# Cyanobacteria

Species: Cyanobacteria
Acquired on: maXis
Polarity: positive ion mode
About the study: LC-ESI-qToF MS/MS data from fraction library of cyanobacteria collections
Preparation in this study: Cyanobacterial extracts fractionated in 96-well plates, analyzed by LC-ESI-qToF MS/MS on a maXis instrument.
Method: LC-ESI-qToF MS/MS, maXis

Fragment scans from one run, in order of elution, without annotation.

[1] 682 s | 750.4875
(215.1315,35)
(226.9505,121)
(362.9201,49)
(366.9062,36)
(379.9346,36)
(430.9105,44)
(442.4671,37)
(447.9047,41)
(471.3642,37)
(495.5622,42)
(496.2867,31)
(584.9653,34)
(616.8076,31)
(631.4112,41)
(655.3206,49)
(693.3516,53)
(694.3487,36)
(709.3790,999)
(709.6257,35)
(710.3856,370)
(711.3820,327)
(712.3849,237)
(713.3890,46)
(730.8386,32)
(746.8445,101)
(746.9382,32)
(747.8481,163)
(748.8527,80)

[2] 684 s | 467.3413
(181.1545,533)
(190.9061,506)
(199.1121,559)
(207.8693,546)
(214.2526,426)
(215.1275,479)
(226.9494,453)
(242.2828,519)
(255.2829,519)
(263.0937,639)
(265.9576,479)
(285.8141,572)
(286.3324,599)
(309.3667,466)
(338.2075,533)
(373.8268,626)
(397.1226,519)
(399.2471,586)
(401.9397,572)
(421.1716,546)
(447.0544,546)
(448.3640,506)
(455.8450,852)
(464.2751,519)
(464.7813,546)
(465.3680,999)
(465.4422,772)
(465.5066,693)

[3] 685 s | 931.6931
(226.9503,495)
(252.8784,143)
(351.2946,145)
(388.8450,202)
(470.9192,159)
(494.5629,213)
(503.2456,304)
(504.2547,153)
(564.2405,196)
(565.2792,966)
(566.2822,999)
(567.2852,153)
(593.2747,428)
(594.2872,293)
(595.2427,143)
(607.2623,463)
(609.2490,159)
(609.2982,151)
(633.2822,151)
(643.4268,151)
(653.2963,576)
(654.3022,156)
(796.7690,170)
(844.5931,404)
(875.0294,162)
(885.5264,178)
(886.5618,296)
(929.5720,350)

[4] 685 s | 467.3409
(130.0021,759)
(158.9665,759)
(184.8885,519)
(211.1154,466)
(214.0779,573)
(242.2889,493)
(258.2675,546)
(296.2017,626)
(399.2191,626)
(401.2177,586)
(401.9994,493)
(419.4333,533)
(420.3776,613)
(424.9945,546)
(425.9920,493)
(439.4665,519)
(447.2941,479)
(447.3235,613)
(464.2664,533)
(464.5179,999)
(465.2364,519)
(465.3650,413)
(465.5245,546)

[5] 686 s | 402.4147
(99.1374,320)
(105.0688,218)
(129.9840,461)
(150.0870,999)
(150.1114,282)
(239.1181,256)
(292.1298,250)
(302.1461,301)
(324.2316,262)
(347.2370,230)
(399.2151,294)
(400.2058,327)
(400.2934,275)

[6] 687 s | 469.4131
(129.9884,97)
(198.0966,143)
(200.9481,110)
(207.1381,123)
(225.2375,135)
(226.9527,115)
(228.1769,110)
(235.1433,148)
(265.9595,120)
(355.8671,89)
(362.3762,133)
(379.2403,95)
(380.4310,105)
(413.0182,120)
(416.2804,120)
(466.3277,95)
(466.3764,92)
(466.5306,999)
(466.8194,141)
(467.0832,92)
(467.2874,138)
(467.4030,92)
(467.5358,340)
(467.8146,112)

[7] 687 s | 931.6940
(226.9466,305)
(320.8611,151)
(456.8506,204)
(494.5597,217)
(503.2418,228)
(520.2335,159)
(547.2330,233)
(565.2769,999)
(566.2855,575)
(567.2839,342)
(579.2531,148)
(593.2716,424)
(595.2896,217)
(601.2332,164)
(606.2471,175)
(607.2452,445)
(608.2540,167)
(622.2407,148)
(634.8684,167)
(653.2922,498)
(654.3016,199)
(655.2912,156)
(657.3371,146)
(844.5865,151)
(845.5734,159)
(859.5475,156)
(886.5503,154)
(928.5653,252)

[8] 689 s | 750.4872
(693.3448,52)
(695.3502,25)
(709.3801,999)
(710.3831,525)
(711.3797,534)
(712.3810,214)
(713.3823,37)
(746.8419,28)
(747.8470,26)

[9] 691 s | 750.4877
(693.5059,35)
(709.5433,999)
(710.5461,486)
(711.5430,433)
(712.5457,171)
(713.5538,23)
(748.0204,26)

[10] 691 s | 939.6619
(159.0020,175)
(227.0042,377)
(363.0105,124)
(431.0083,227)
(494.6705,150)
(497.3422,117)
(499.0116,216)
(501.3486,152)
(553.3478,130)
(556.3679,152)
(557.3757,338)
(558.3857,198)
(573.3768,999)
(574.3807,849)
(575.3820,389)
(585.3762,148)
(586.3805,202)
(601.3792,338)
(602.3821,138)
(603.3818,124)
(629.3760,715)
(630.3849,427)
(635.0271,159)
(661.4127,602)
(662.4129,301)
(703.0049,122)
(936.8115,134)
(937.8632,119)

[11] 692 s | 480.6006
(52.0826,999)
(205.2423,811)
(225.1759,773)
(256.3124,716)
(272.8732,999)
(370.3572,735)
(371.2387,829)
(431.5136,773)
(459.6843,754)
(461.4526,660)
(466.4942,697)
(469.2192,811)
(470.1164,735)
(478.4037,942)
(478.5734,697)
(478.7388,792)

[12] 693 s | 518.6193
(119.1077,259)
(137.1604,253)
(148.1576,298)
(165.1708,415)
(177.1308,279)
(193.1710,324)
(227.0021,811)
(237.1673,642)
(267.2704,285)
(310.1944,266)
(313.2586,253)
(333.3612,279)
(334.7399,240)
(350.9049,272)
(353.0898,259)
(364.4441,253)
(367.6694,253)
(375.2993,259)
(448.0074,285)
(463.0359,253)
(463.5499,240)
(481.3989,272)
(515.4650,610)
(515.5236,778)
(516.6296,999)

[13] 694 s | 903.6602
(227.0019,864)
(363.0075,393)
(503.3596,434)
(504.3573,195)
(522.3816,203)
(537.3640,793)
(538.3765,999)
(539.3771,293)
(555.3739,218)
(565.3737,733)
(566.3743,496)
(567.0147,307)
(567.3714,258)
(581.3400,231)
(591.3901,201)
(606.3975,253)
(607.3942,640)
(625.4056,961)
(626.4087,492)
(627.4210,195)
(629.3787,376)
(631.3926,426)
(635.0269,372)
(703.0244,345)
(799.7377,255)
(885.7545,226)
(886.7636,208)
(901.7875,592)

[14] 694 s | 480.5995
(269.2166,521)
(336.3697,549)
(343.2113,521)
(365.4518,591)
(373.2548,605)
(413.3523,563)
(414.3767,577)
(441.3914,830)
(442.4108,506)
(476.4077,521)
(478.6519,999)

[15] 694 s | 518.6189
(139.1794,364)
(157.8138,341)
(158.9946,380)
(193.1664,411)
(196.0997,387)
(207.1773,356)
(227.0014,395)
(237.1674,348)
(238.1609,317)
(301.1061,348)
(311.9953,341)
(317.2165,333)
(353.1610,395)
(360.4468,387)
(368.9224,472)
(387.3081,395)
(405.8040,317)
(457.3316,449)
(464.8580,317)
(472.4930,380)
(479.9984,317)
(480.4433,325)
(483.4187,434)
(499.2562,465)
(499.3140,317)
(515.4823,999)
(515.5183,596)
(516.4728,449)

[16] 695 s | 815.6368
(123.1416,153)
(146.1820,131)
(159.0386,172)
(161.1982,131)
(199.0624,128)
(217.0194,118)
(227.0527,246)
(245.2091,124)
(307.2846,140)
(338.0103,121)
(363.0840,239)
(389.0272,118)
(400.2013,128)
(431.1004,153)
(494.7978,140)
(506.4173,179)
(522.8307,153)
(537.4946,999)
(538.4978,855)
(538.6002,137)
(539.5100,721)
(540.5067,409)
(541.1624,144)
(617.7764,128)
(637.7542,153)
(769.0081,121)
(813.8749,121)
(814.0239,137)

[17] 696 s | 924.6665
(227.0537,278)
(363.0876,169)
(371.3112,103)
(449.4499,97)
(494.7967,113)
(495.7814,95)
(515.4646,101)
(537.4700,178)
(537.6305,115)
(547.4875,137)
(551.5160,410)
(552.5208,387)
(553.5257,488)
(553.6058,99)
(554.5283,533)
(555.5354,121)
(581.4855,155)
(641.5726,141)
(642.5703,169)
(645.5588,537)
(647.5729,119)
(653.4482,109)
(871.4872,105)
(888.9538,133)
(920.0065,234)
(921.0099,999)
(922.0081,761)
(922.4357,446)

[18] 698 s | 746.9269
(693.6646,40)
(709.7017,999)
(710.7062,303)
(711.7021,122)

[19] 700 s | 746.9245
(693.6632,51)
(694.6718,24)
(709.7025,999)
(710.7059,298)
(711.7019,129)
(745.1628,23)

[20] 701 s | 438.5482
(106.9984,679)
(152.1743,474)
(159.1926,525)
(172.1019,602)
(253.9853,448)
(278.2248,512)
(296.0931,525)
(302.3008,525)
(312.7620,448)
(333.3817,653)
(340.3669,602)
(365.8156,487)
(371.2416,512)
(371.3257,768)
(372.3299,999)
(399.4285,500)
(415.3252,500)

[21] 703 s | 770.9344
(112.0181,88)
(159.0349,162)
(195.0914,86)
(199.0593,90)
(227.0528,999)
(228.0553,94)
(266.0726,102)
(333.3455,90)
(363.0860,195)
(365.0889,92)
(417.1983,156)
(418.2146,86)
(431.1040,237)
(432.1155,180)
(473.3525,90)
(474.2892,104)
(499.1301,146)
(500.1423,84)
(500.1828,126)
(532.6890,90)
(567.1509,180)
(592.6124,86)
(635.1611,209)
(696.9403,102)
(705.8070,84)
(706.9331,92)
(728.8046,90)
(769.1434,114)

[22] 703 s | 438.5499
(143.1485,616)
(159.0419,999)
(233.0010,616)
(256.0133,932)
(274.2747,732)
(296.3707,682)
(371.3328,966)
(373.2465,882)
(436.4627,599)

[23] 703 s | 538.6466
(119.1433,76)
(187.2349,92)
(206.9775,104)
(227.0547,162)
(244.2497,129)
(265.0411,94)
(270.1172,80)
(316.3489,94)
(318.9322,86)
(364.7885,74)
(371.3223,88)
(405.1016,76)
(405.1577,88)
(444.7186,76)
(453.9946,74)
(459.1307,86)
(464.7372,80)
(469.5746,86)
(492.7832,72)
(493.7751,158)
(494.7664,76)
(520.8091,170)
(521.8224,90)
(535.4997,78)
(536.7159,59)
(536.8524,999)
(536.9885,78)

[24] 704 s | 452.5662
(155.1773,584)
(159.0294,622)
(163.0507,532)
(187.1202,571)
(191.0671,648)
(199.9590,558)
(217.0205,519)
(227.0508,999)
(240.1174,493)
(241.2786,648)
(259.1440,506)
(261.1538,688)
(262.1519,778)
(268.9799,467)
(270.0845,571)
(280.1006,493)
(318.0825,674)
(321.0002,545)
(376.1748,467)
(392.0753,506)
(436.6843,869)
(437.0201,519)
(439.3869,506)
(441.0240,662)
(449.5507,493)
(450.5133,519)
(450.5496,545)
(450.6654,532)

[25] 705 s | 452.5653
(181.0654,883)
(289.2690,837)
(384.3766,837)
(413.4529,767)
(419.1921,999)
(427.0411,813)
(436.6798,767)
(437.6862,860)

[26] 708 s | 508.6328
(201.0414,265)
(271.1095,335)
(307.2913,247)
(317.9797,310)
(371.3284,253)
(414.8146,278)
(425.4139,259)
(430.7968,310)
(439.3558,303)
(440.3521,253)
(441.4969,297)
(442.3712,247)
(464.4435,335)
(487.7211,284)
(492.7748,809)
(501.8449,284)
(505.4499,247)
(505.5243,455)
(505.5563,341)
(505.7392,253)
(505.7799,613)
(506.6536,253)
(506.7915,999)
(506.9098,253)

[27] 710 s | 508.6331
(162.0760,376)
(227.0518,514)
(244.0599,470)
(327.0985,391)
(338.1122,290)
(355.3571,369)
(371.3352,253)
(371.4602,376)
(413.4450,275)
(426.7036,275)
(465.7352,261)
(493.7797,268)
(505.5563,297)
(505.6508,297)
(505.7406,188)
(505.7895,261)
(506.6878,297)
(506.7923,999)

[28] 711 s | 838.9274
(159.0332,167)
(160.0424,96)
(227.0537,999)
(228.0572,141)
(295.0800,76)
(363.0902,129)
(364.0875,106)
(367.2292,71)
(371.3373,66)
(388.4612,87)
(398.4343,76)
(431.1102,288)
(464.5287,70)
(494.7992,118)
(499.1232,170)
(502.0894,87)
(503.4651,83)
(537.5463,68)
(565.5077,158)
(567.1445,382)
(581.4521,76)
(635.1597,339)
(703.1791,360)
(704.1887,70)
(706.9408,97)
(771.2170,71)
(773.8827,71)
(837.0341,127)

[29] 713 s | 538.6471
(130.0067,65)
(177.1944,83)
(198.0691,63)
(201.0497,78)
(227.0494,76)
(266.0804,74)
(267.0962,79)
(318.9242,76)
(337.0824,74)
(350.7157,74)
(399.4522,144)
(405.0933,65)
(482.7352,81)
(488.4241,69)
(490.0135,63)
(492.7910,132)
(497.1732,63)
(501.2202,79)
(511.1216,72)
(520.8226,79)
(522.8434,67)
(529.9403,70)
(534.7994,76)
(535.7250,79)
(535.8288,60)
(536.5654,69)
(536.8546,999)
(538.6425,61)

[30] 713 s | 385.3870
(97.1105,599)
(98.1188,562)
(109.1164,587)
(114.1389,612)
(123.1338,500)
(123.8425,537)
(157.1098,475)
(164.1887,699)
(177.2076,450)
(184.9724,387)
(186.0027,599)
(227.2684,437)
(236.2344,537)
(250.9963,562)
(255.3193,487)
(278.0587,712)
(319.2940,699)
(343.4216,462)
(344.3740,437)
(347.4207,437)
(383.3506,537)
(383.4052,624)
(383.4490,999)
